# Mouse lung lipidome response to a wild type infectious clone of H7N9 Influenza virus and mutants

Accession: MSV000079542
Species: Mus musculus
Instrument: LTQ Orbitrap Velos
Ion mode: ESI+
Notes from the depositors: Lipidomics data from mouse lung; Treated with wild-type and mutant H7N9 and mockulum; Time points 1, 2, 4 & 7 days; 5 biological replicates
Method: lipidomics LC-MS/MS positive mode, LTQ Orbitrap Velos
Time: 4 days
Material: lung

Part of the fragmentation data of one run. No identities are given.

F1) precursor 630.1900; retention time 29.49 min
373.1675 100
612.6124 86
595.1299 65
447.2013 55
371.1295 51
567.2328 37
223.0005 36
613.4824 32
611.6131 29
573.3735 29

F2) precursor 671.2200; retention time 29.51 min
573.5601 100
653.5850 79
590.4144 57
654.3895 49
613.3840 43
652.7573 41
626.5067 37
611.1721 32
415.1664 28
392.3023 24

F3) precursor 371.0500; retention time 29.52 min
195.0358 100
116.9680 15
329.0073 11
310.9967 10
268.9496 8
371.0541 6
353.0435 4
285.0096 4
355.0697 3
159.0148 3

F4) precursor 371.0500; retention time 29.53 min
355.0803 100
329.0252 69
259.1740 27
353.0999 15
194.9854 14
311.0641 11
241.1451 10
129.0614 7
294.9980 6
147.0030 5

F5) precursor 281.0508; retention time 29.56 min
263.1664 100
235.2011 16
221.1363 12
245.2692 12
253.1494 12
207.1617 12
264.1143 11
205.1200 10
167.1255 9
239.0788 8

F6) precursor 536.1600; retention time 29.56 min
299.0616 100
281.0510 86
149.0448 65
415.0364 34
344.9760 29
359.0282 15
221.0840 13
167.0551 13
341.0178 11
223.0632 10

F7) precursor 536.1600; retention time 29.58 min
519.1049 100
503.1347 37
281.0408 22
517.7238 3
520.0495 1
491.3931 1
503.8676 1
281.8881 1
395.4865 1

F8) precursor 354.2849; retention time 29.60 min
103.0501 100
175.1036 63
337.2892 34
267.0265 13
336.3831 11
309.2274 4
291.3010 2

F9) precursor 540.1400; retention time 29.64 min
523.2911 100
477.3619 69
522.6422 54
495.4001 53
507.1169 32
459.4474 21
521.7522 15
480.3015 13
283.0830 10
494.6686 9

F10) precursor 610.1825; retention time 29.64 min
355.0694 100
285.0094 30
221.0839 29
299.0616 18
149.0447 17
281.0509 17
239.0945 13
400.9839 12
415.0361 10
418.9954 6

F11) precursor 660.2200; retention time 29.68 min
373.0862 100
597.2128 82
375.0706 56
449.1635 55
374.0963 50
447.0782 39
357.0940 36
642.6459 36
225.0802 34
358.0563 30

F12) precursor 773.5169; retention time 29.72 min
755.5621 100
773.5210 96
756.7239 52
219.1380 29
675.4536 25
729.3773 17
632.7469 17
730.6390 12
737.6754 12
714.7754 9

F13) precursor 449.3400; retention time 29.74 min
431.3270 100
449.3352 50
433.2130 34
404.2233 30
403.2017 23
389.2599 20
391.1763 19
413.2726 14
309.2322 9
329.1622 8

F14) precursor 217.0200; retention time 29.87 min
157.0523 100
175.9243 96
172.9674 65
199.1136 59
155.1553 52
175.1484 24
129.0438 11
115.1148 8
111.1177 7
157.9503 6

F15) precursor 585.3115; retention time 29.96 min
567.3561 100
194.9462 99
522.3632 39
374.1389 33
525.0554 28
540.1240 25
373.1876 24
527.2833 24
367.0095 19
372.1417 14

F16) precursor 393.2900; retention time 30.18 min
281.1448 100
148.9560 73
149.9556 66
280.1354 56
150.9804 47
375.3049 43
113.1062 38
263.1173 22
279.2213 21
154.9780 21

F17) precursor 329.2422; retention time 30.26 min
252.9764 100
251.0489 36
311.2023 28
268.2587 14
312.2910 10
269.1920 9
284.2177 8
174.9902 6
255.0946 6
177.1110 5

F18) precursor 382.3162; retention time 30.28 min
103.0411 100
175.0510 59
341.2009 46
323.1939 39
364.2753 38
337.1989 30
365.2966 6
322.2177 5
346.2788 5
319.2843 4

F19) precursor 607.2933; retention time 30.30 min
413.2397 100
323.1720 27
216.9300 14
589.5078 4
588.5565 2
547.3012 2
549.3273 2
265.1963 1
267.2144 1
266.2116 1

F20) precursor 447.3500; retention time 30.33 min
289.0263 100
431.1166 80
141.0468 65
307.1577 37
402.2215 34
429.3004 22
430.4707 16
99.0612 13
388.2545 13
387.2926 9

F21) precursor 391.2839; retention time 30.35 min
279.0918 100
148.9413 98
113.0715 36
260.9742 25
166.9474 19
279.8831 2
233.0365 1
289.0415 1

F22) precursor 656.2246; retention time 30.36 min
371.0262 100
445.1146 46
593.0920 34
355.0318 33
222.9796 25
206.9378 7
297.0397 5
429.1467 4
638.4872 3
389.1340 3

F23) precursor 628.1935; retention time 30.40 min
341.3168 100
610.4156 29
342.3253 29
371.0732 25
565.5626 22
611.4438 14
593.1772 12
583.4521 12
609.4758 11
564.7905 10

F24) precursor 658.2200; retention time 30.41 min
373.1083 100
595.1165 69
371.1113 53
447.1169 46
372.1018 36
357.0589 34
355.0612 23
223.1060 21
445.1160 19
446.1335 13

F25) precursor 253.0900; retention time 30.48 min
235.1724 100
195.0416 48
210.9823 41
217.1607 21
197.1672 14
193.1575 12
151.0813 8
236.1239 8
123.1252 7
137.0991 6

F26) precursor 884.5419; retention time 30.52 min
797.5048 100
184.0732 20
513.2357 11
465.2351 6
457.2379 3
142.9472 2
146.0955 2
264.9218 2
590.3097 2
340.8286 2

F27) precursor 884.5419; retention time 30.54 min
797.5798 100
866.6910 29
699.6031 19
798.3689 8
867.6902 6
826.6776 4
821.7335 4
600.3748 4
848.5774 3
799.4584 3

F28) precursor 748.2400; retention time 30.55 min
184.0730 100
463.2184 33
465.2327 13
142.9478 9
124.9375 9
464.2254 8
124.9995 6
185.0754 5
262.2542 2
214.9290 2

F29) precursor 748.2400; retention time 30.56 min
730.5757 100
684.9546 77
357.0753 52
237.0108 50
184.1003 47
373.1107 47
355.0553 46
371.0865 34
356.1554 28
605.6340 25

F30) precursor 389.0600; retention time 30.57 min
329.2448 100
137.0599 78
308.7628 58
123.1179 56
153.1697 43
242.1624 42
371.2837 37

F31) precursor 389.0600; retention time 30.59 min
371.1307 100
344.2321 58
326.2271 40
331.3168 22
329.3370 15
372.1803 13
253.0371 13
203.2049 11
279.1373 10
205.1287 8

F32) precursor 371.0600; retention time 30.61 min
195.0359 100
116.9681 14
329.0075 12
310.9969 10
268.9498 8
371.0545 7
353.0436 5
159.0149 3
192.8975 2
118.9837 2

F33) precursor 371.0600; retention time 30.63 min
328.9456 100
259.0885 67
355.0583 50
353.0681 22
194.9720 22
241.0309 20
146.9920 18
128.9712 15
294.9277 12
311.0767 11

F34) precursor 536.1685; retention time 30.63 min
299.0616 100
281.0510 84
149.0447 57
415.0363 46
344.9759 23
359.0280 15
221.0840 13
223.0632 11
167.0551 11
341.0177 10

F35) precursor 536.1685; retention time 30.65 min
519.1118 100
503.1113 37
281.0531 23
429.0898 4
517.5670 3
491.4691 2
431.1619 1

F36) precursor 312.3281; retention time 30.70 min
267.2372 100
295.2646 53
253.1792 29
183.1558 22
270.1604 22
256.3221 22
238.2505 22
123.1396 15
255.2891 13
284.2747 13

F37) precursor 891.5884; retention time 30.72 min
506.2498 100
873.4940 47
706.7098 44
505.2957 41
507.2929 40
804.7334 25
874.6644 17
833.6241 17
607.0970 15
861.6605 13

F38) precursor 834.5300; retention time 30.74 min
747.5308 100
649.5675 91
748.5624 16
627.5468 12
816.6145 10
355.1217 10
207.9294 8
357.0848 6
356.0985 5
650.4739 5

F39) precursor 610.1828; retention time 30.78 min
355.0697 100
285.0096 31
221.0841 28
299.0618 17
149.0448 17
281.0511 16
400.9843 13
239.0947 12
415.0361 10
418.9962 6

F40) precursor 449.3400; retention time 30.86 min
431.3538 100
404.2198 41
389.2161 28
386.1943 22
432.3307 21
433.1349 19
413.3120 13
291.1545 13
391.3156 13
403.3950 11

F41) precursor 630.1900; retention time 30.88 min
612.4769 100
567.5376 52
585.3397 49
613.4479 40
611.5444 34
342.3473 27
549.4213 24
345.2826 24
341.3266 19
571.6992 17

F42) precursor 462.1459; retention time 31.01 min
445.0941 100
444.3570 11
445.7906 7
417.1847 7
399.2552 6
443.2389 5
402.2928 4
332.2437 3
123.0241 3
381.2005 2

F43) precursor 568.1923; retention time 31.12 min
519.0788 100
371.0586 32
523.4422 25
505.4546 18
550.2713 16
463.1026 5
551.5149 3
508.2890 3
355.0724 3
163.0848 3

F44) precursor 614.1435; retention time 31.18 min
579.0872 100
597.1799 96
596.1586 27
357.0767 19
359.0313 11
358.0590 11
504.9841 8
551.5074 7
550.7924 6
563.2811 5

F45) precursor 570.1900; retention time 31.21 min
521.1708 100
373.0854 28
371.1333 12
552.4312 7
372.2447 6
520.2213 5
525.5637 4
553.4603 4
385.4224 3
465.2707 2

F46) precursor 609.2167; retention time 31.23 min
591.5170 100
355.0717 63
549.3872 46
590.7203 44
563.6792 42
564.4974 31
592.3926 28
550.6097 27
599.5108 26
551.5327 23

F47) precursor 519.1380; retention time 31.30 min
299.0615 100
281.0508 79
149.0446 67
344.9761 34
415.0368 22
359.0273 14
167.0553 13
221.0832 10
326.9649 9
225.0423 8

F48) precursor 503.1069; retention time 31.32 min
149.0447 100
299.0615 76
281.0509 58
344.9758 42
415.0361 38
221.0838 20
167.0550 19
359.0281 18
326.9650 15
341.0176 13

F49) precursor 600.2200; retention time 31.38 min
523.0947 100
373.0532 21
375.0212 20
522.3084 19
374.0368 10
507.1985 7
372.0608 6
523.8591 4
506.4539 4
521.1735 3

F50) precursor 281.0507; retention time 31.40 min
263.1940 100
221.1594 17
245.2356 14
235.2223 13
239.1347 9
264.2077 8
179.1328 7
207.2073 6
105.1170 5
223.0341 5

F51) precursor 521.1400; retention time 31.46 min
505.0989 100
283.0038 29
281.0267 25
502.3953 16
503.4181 14
282.0354 11
366.4460 5
417.1344 2
367.4121 2
476.4608 2

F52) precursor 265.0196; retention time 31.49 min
247.2542 100
229.2220 21
165.1805 15
209.1490 13
109.0984 11
219.2473 10
137.0790 9
205.1888 9
151.1554 9
177.1520 9

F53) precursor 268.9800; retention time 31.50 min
251.1874 100
233.2327 16
213.1646 12
227.1183 8
187.1070 7
137.0693 6
127.1367 5
252.1332 5
123.1192 5
95.1220 4

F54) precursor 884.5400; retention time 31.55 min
797.5593 100
699.6964 26
866.5858 14
884.5515 10
681.7250 6
848.6665 5
798.5502 4
867.5890 3
600.3984 3
821.6219 2

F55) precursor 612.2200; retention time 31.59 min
357.0667 100
355.0697 53
356.0697 36
221.0838 29
285.0099 22
149.0448 21
287.0053 21
301.0585 17
223.0805 17
299.0631 16

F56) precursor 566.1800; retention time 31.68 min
548.4590 100
521.3176 57
503.3603 18
520.4217 13
184.0697 11
372.1650 11
298.9210 10
549.4629 10
281.2089 9
547.5064 6

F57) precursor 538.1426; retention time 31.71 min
104.1070 100
149.0448 56
301.0587 56
299.0616 45
281.0509 44
417.0350 44
283.0482 41
184.0731 26
300.0621 21
282.0515 18

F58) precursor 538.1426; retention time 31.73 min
521.0638 100
505.1358 33
283.0006 11
280.9714 9
282.0420 5
493.4818 3
477.4067 2
521.7189 2
475.4813 2
478.5099 2

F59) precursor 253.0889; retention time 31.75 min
235.1187 100
211.0819 82
194.9896 62
217.1099 25
193.0790 21
207.1848 10
197.1067 9
236.1859 9
169.0265 8
111.0748 6

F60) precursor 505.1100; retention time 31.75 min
149.0449 100
301.0591 51
417.0346 41
299.0615 40
281.0512 39
346.9747 36
283.0483 35
151.0415 24
167.0558 18
400.9834 16

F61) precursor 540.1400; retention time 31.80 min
523.2776 100
522.4143 33
495.4308 29
477.4393 24
507.1880 18
479.3675 15
459.3147 7
482.1368 7
521.4749 6
496.2402 5

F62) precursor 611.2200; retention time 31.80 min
356.0706 100
355.0692 71
285.0099 35
221.0841 28
286.0096 20
149.0445 19
299.0623 18
282.0503 14
222.0853 12
300.0603 12

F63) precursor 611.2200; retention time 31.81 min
356.0345 100
355.0367 70
506.0226 10
578.1479 9
593.5095 6
547.4893 6
594.3441 6
281.0946 5
548.5762 5
426.3327 5

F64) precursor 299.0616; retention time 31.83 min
229.7551 100
111.0442 98
193.0915 89
131.8526 85

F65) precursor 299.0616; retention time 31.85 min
281.2301 100
283.0840 62
199.1388 41
263.2482 21
239.2788 18
253.2339 16
280.3412 16
257.2332 14
254.1693 14
210.9853 13

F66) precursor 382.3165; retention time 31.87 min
103.0582 100
175.0198 62
337.1765 27
364.3363 27
365.2887 6
322.1657 5
340.3602 4
347.3488 3
125.1311 2
341.1885 2

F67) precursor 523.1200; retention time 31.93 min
505.3615 100
283.0111 61
281.0684 43
299.0396 37
223.0276 28
282.0413 25
225.0677 23
301.0529 21
477.5127 19
297.0930 18

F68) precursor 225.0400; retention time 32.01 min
209.0038 100
207.1025 54
183.0110 20
179.0511 11
189.2092 11
165.1026 6
197.1194 5
211.1284 4
111.0926 3
208.1642 3

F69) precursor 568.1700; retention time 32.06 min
522.9861 100
519.0904 99
550.4919 43
505.3488 32
371.1429 26
551.4294 18
487.7533 17
283.1236 16
298.9514 14
470.5129 11

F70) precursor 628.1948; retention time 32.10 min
341.2505 100
342.2387 35
505.1675 18
610.4764 13
488.9959 13
611.4587 12
565.6046 10
371.0501 9
547.5436 7
564.7137 7

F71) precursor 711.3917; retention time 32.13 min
653.4407 100
651.4169 25
693.7202 23
648.6234 21
666.7452 18
575.6040 14
599.5106 13
613.5042 11
526.4030 11
694.7000 11

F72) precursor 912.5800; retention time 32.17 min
385.2882 100
509.2597 19
510.2271 17
831.5947 12
849.5354 11
867.6040 10
894.5624 3
825.6312 3
511.2972 3
293.2903 2

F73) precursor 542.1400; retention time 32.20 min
525.3492 100
524.3231 64
479.3849 41
507.4749 37
497.3820 30
499.2639 14
461.5006 12
496.5651 12
495.3589 10
478.5108 9

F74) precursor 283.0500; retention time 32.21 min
265.2059 100
266.9447 42
247.2067 19
266.0905 16
223.1766 10
237.2108 5
241.2013 5
213.1509 5
141.1673 5
133.0084 5

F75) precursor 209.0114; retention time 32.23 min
192.9549 100
191.0833 97
149.0825 17
151.1567 16
181.2064 8
113.1047 7
152.8999 5
167.0344 5
135.1081 5
124.1672 4

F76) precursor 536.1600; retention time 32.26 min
299.0617 100
281.0511 80
149.0448 65
415.0365 33
344.9761 30
359.0284 15
221.0840 14
167.0553 12
223.0633 11
341.0177 10

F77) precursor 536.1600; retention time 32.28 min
519.1398 100
503.1510 41
281.0577 26
519.7808 4
517.8622 3
429.2345 2
473.4400 2
491.3800 1

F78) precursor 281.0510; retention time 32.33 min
263.2130 100
245.1720 24
207.0789 18
235.1763 11
182.9952 8
223.2152 8
197.2449 8
246.0818 7
105.0390 7
167.0555 6

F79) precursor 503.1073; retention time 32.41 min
149.0447 100
299.0615 90
281.0509 75
344.9760 42
415.0362 37
221.0840 21
359.0282 20
167.0551 20
341.0179 13
326.9647 12

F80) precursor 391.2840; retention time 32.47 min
148.9358 100
279.0817 90
113.0634 37
261.0976 23
166.9431 21
373.3300 7
233.0406 2
275.0645 1
289.1108 1
328.1992 1

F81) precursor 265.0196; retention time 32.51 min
247.1870 100
223.1383 23
219.2097 19
229.2244 12
149.1234 10
181.1930 10
248.1190 9
205.2632 8
246.2987 7
222.1930 6

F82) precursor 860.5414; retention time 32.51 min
207.9977 100
120.9659 49
184.0730 43
773.5035 26
675.5316 10
511.4190 7
653.5548 7
134.0026 7
272.8331 7
427.6595 6

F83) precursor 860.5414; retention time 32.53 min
675.6014 100
773.6578 51
842.6588 37
653.6456 18
801.5817 12
208.0046 10
824.4960 10
843.8149 7
772.6195 5
762.5942 5

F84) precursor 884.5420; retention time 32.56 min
797.5039 100
184.0731 19
513.2332 13
465.2358 5
326.1792 4
579.3259 4
461.6950 3
807.1779 3
557.3151 3
610.1702 3

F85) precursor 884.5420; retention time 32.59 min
797.5370 100
699.7839 17
866.6786 12
798.4741 7
867.6440 5
699.0461 4
839.7988 3
697.6830 3
624.6454 3
744.3204 2

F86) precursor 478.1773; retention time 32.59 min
100.1117 100
101.0589 69
123.0801 69
109.0649 63
137.9699 54
95.0859 53
91.0179 53
197.1919 52
405.4065 49
97.0642 47

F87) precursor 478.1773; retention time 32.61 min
433.2328 100
460.3901 75
371.0884 48
237.0665 46
461.3141 41
415.4795 26
459.7257 21
418.3600 13
429.1402 9
348.2610 9

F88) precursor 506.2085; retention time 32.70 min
489.4307 100
491.1667 53
462.3732 49
372.1687 37
488.3780 28
447.3978 21
461.5534 19
225.0225 19
449.3536 18
465.0848 17

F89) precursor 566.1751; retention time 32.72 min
521.1394 100
548.4124 49
520.1166 26
503.4577 25
299.2264 23
547.6531 21
372.1696 19
549.4154 18
506.3000 16
297.1162 15

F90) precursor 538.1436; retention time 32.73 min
104.1070 100
299.0612 39
283.0476 31
281.0509 30
301.0589 29
223.0629 28
149.0450 28
417.0346 22
184.0727 16
346.9722 15

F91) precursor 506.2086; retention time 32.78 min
461.4296 100
371.1073 65
488.4295 42
490.1680 32
487.4267 31
443.2927 21
155.0526 17
282.0829 16
489.5339 14
297.1536 10

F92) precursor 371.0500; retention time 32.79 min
355.0324 100
328.9922 31
259.1393 16
355.6670 9
353.1086 8
194.9636 7
241.1843 5
147.0627 5
294.9505 4
129.0058 4

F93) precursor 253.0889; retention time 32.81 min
235.1951 100
211.0070 90
195.0728 70
217.2400 21
207.2240 18
193.1895 13
236.1824 10
197.1704 10
169.1853 7
211.8937 7

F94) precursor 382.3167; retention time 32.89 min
103.0453 100
175.0562 62
364.3014 26
337.2970 25
365.3120 5
322.1169 4
325.2420 3
319.3051 3
309.2162 3
338.0759 2

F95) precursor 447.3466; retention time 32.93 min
289.0546 100
141.0500 72
431.0754 62
307.1280 31
447.3501 24
391.1627 20
429.2957 16
99.0899 16
384.3138 7
430.1787 5

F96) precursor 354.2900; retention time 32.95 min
103.0698 100
175.0543 80
337.2159 34
266.9905 18
336.3821 9
309.2850 5
339.0938 2
294.2682 2
296.2456 1
284.9458 1

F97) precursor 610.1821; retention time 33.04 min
355.0695 100
285.0095 29
221.0839 26
299.0616 16
149.0448 16
281.0510 16
239.0946 12
400.9844 12
415.0363 9
266.9987 6

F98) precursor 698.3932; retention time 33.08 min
680.6669 100
600.6649 81
635.5347 35
617.6424 29
681.6336 29
679.9811 24
557.6428 24
653.5258 23
638.1843 20
513.4666 18

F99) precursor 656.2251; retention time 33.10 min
371.0720 100
593.1176 48
445.0948 40
355.0083 34
222.9613 26
431.1554 17
449.1852 13
429.0284 12
638.1252 10
450.2688 9

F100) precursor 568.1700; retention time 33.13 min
523.2296 100
505.3410 43
550.4297 42
481.3701 12
558.7482 10
552.1082 10
551.4921 10
510.4611 8
425.1339 8
282.1329 8

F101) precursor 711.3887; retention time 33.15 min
653.3661 100
693.5320 37
666.5153 26
626.6437 12
651.4089 11
694.5322 10
613.6345 9
675.6659 7
621.5143 6
623.3768 6

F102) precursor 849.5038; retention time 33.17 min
849.5027 100
385.2739 52
311.2360 23
184.0734 21
293.2276 18
121.1006 13
213.1629 10
383.2585 9
207.9961 8
155.0095 7

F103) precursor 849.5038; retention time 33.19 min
831.6221 100
385.2726 50
664.4215 20
311.1889 17
762.5558 16
695.6543 13
465.2460 11
775.5703 11
549.5640 10
748.5256 10

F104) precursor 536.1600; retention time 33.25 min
299.0616 100
281.0511 81
415.0364 60
149.0448 43
359.0284 14
344.9760 14
221.0839 11
341.0178 11
503.1066 9
167.0553 9

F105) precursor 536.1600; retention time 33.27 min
519.0804 100
503.0852 38
280.9766 23
517.7884 3
519.7306 3
473.3769 2
429.0798 1
491.3279 1
299.0161 1
431.0119 1

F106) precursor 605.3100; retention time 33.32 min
399.1865 100
265.2217 25
587.5405 20
225.1927 20
269.2035 19
337.2668 18
400.3027 13
267.1995 12
279.1434 12
335.2450 11

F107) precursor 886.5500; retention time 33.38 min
509.2787 100
701.7086 95
626.5623 76
868.6169 61
799.5768 47
485.3139 45
812.3175 32
850.6498 17
869.4508 17
341.3430 10

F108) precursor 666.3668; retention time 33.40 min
621.3093 100
509.1841 40
565.2471 12
335.1766 10
279.1141 9
453.1223 9
271.2054 7
433.1536 6
223.0515 4
215.1427 3

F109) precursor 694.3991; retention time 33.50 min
621.3378 100
551.5773 43
676.6360 32
631.5221 25
184.0803 25
550.4950 16
613.5056 14
659.5511 13
677.5819 10
649.3651 9

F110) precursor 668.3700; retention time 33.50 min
623.3158 100
511.1907 25
510.1879 14
622.3131 11
567.2520 8
336.1803 5
335.1766 4
280.1170 3
454.1258 3
279.1142 3

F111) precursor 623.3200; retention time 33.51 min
623.3167 100
434.1575 32
433.1538 18
435.1598 12
147.1168 4
244.9974 4
378.0947 4
377.0915 4
148.1201 2
295.1092 2

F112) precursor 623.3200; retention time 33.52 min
434.2293 100
433.2309 62
435.1989 27
566.3397 20
510.2445 15
378.1442 12
377.1471 12
567.3192 10
352.2389 8
454.1734 7

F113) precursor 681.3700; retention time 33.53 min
622.3999 100
663.2415 46
621.3370 40
496.4949 23
625.2120 21
617.6038 18
623.5843 17
636.5026 17
635.5630 15
618.5276 14

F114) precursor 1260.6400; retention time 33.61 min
950.7034 100
1243.1013 27
1173.6394 20
856.4929 19
1030.8323 13
970.5548 12
859.7814 11
867.6506 11
639.4088 11
932.7097 11

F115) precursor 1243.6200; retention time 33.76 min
622.4214 100
623.5115 85
621.3517 45
797.9451 15
1209.5767 13
1159.4545 11
865.7700 10
1107.7087 9
1036.9872 9
336.2452 8

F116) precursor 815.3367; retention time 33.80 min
184.0730 100
337.2731 17
195.0359 9
185.0768 5
124.9997 3
479.2134 3
116.9676 3
461.2021 2
196.0396 1
631.5648 1

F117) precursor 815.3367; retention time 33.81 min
337.2501 100
631.6146 67
194.9796 67
184.0019 27
630.5861 20
798.6002 16
195.9699 15
797.6578 10
629.7330 6
771.5345 6

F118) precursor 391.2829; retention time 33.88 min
149.0045 100
279.1548 90
113.1094 33
261.0011 25
167.0189 21
373.2442 6
346.2904 3
279.9923 2
335.2609 1
141.1254 1
